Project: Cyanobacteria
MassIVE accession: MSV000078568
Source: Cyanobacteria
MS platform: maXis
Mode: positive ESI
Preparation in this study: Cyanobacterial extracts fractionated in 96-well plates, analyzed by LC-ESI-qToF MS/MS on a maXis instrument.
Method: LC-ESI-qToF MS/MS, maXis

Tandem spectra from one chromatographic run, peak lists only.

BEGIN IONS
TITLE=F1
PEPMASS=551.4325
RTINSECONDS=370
140.9794 66
163.1758 72
235.1301 84
257.1067 93
287.1436 100
317.1798 65
353.2023 66
410.7874 70
465.2370 94
535.3028 65
END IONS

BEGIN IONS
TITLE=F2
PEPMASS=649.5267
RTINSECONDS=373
235.1285 56
236.1349 11
335.1884 8
337.2329 100
338.2346 10
339.2372 10
351.2579 6
353.1981 10
371.2122 12
631.4185 12
END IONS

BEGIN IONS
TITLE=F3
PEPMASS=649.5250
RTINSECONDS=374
235.1293 27
319.2199 10
335.1879 20
337.2344 100
338.2354 33
339.2373 10
353.1951 37
371.2111 16
507.2958 11
535.3163 11
END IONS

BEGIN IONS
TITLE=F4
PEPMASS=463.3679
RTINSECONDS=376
199.0620 62
211.0658 100
229.0730 99
337.1568 88
337.1891 55
338.1693 49
349.7102 54
353.1999 74
390.9298 49
421.2357 55
END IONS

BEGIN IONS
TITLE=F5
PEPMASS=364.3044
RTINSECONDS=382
135.0877 52
139.0768 53
155.1119 54
196.0608 61
215.0563 56
252.0858 60
263.1244 100
321.2000 64
335.1885 73
335.2702 51
END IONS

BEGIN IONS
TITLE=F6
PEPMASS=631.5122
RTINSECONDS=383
207.0967 10
229.0822 12
297.1236 8
319.2241 100
320.2243 18
321.2242 7
337.2355 15
338.2315 10
448.0651 9
584.0834 8
END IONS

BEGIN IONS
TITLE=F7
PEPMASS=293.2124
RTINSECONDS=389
115.9355 50
137.1283 51
151.1447 48
160.1331 100
194.9528 52
229.0729 48
256.0153 54
271.0825 59
273.1014 47
291.2283 49
END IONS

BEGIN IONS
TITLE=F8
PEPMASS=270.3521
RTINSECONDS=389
117.0223 78
123.1170 59
128.9458 59
137.9685 100
158.9652 88
222.0728 90
247.0797 64
254.1748 85
257.8687 73
267.8873 66
END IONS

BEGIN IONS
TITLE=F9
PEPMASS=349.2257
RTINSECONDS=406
79.0092 56
235.1273 100
249.1489 94
300.1810 57
307.1691 53
327.9056 72
333.1461 51
334.2681 53
347.2104 72
347.2590 52
END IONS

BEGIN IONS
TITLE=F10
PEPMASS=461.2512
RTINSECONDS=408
164.1973 2
191.8757 2
201.1684 2
256.7747 3
271.0770 2
304.7611 2
356.1182 100
357.1193 33
358.1188 8
358.1691 2
END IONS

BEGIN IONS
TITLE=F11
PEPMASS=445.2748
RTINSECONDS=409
213.9111 5
256.9182 5
267.1039 7
314.3022 5
328.9598 7
340.1443 100
341.1446 41
342.1513 9
345.6959 7
443.3280 13
END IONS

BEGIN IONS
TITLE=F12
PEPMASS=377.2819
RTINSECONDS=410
132.0450 28
223.1257 59
257.1449 30
267.2179 31
284.2518 29
311.1982 32
319.1298 28
336.1386 30
375.0221 29
375.2482 100
END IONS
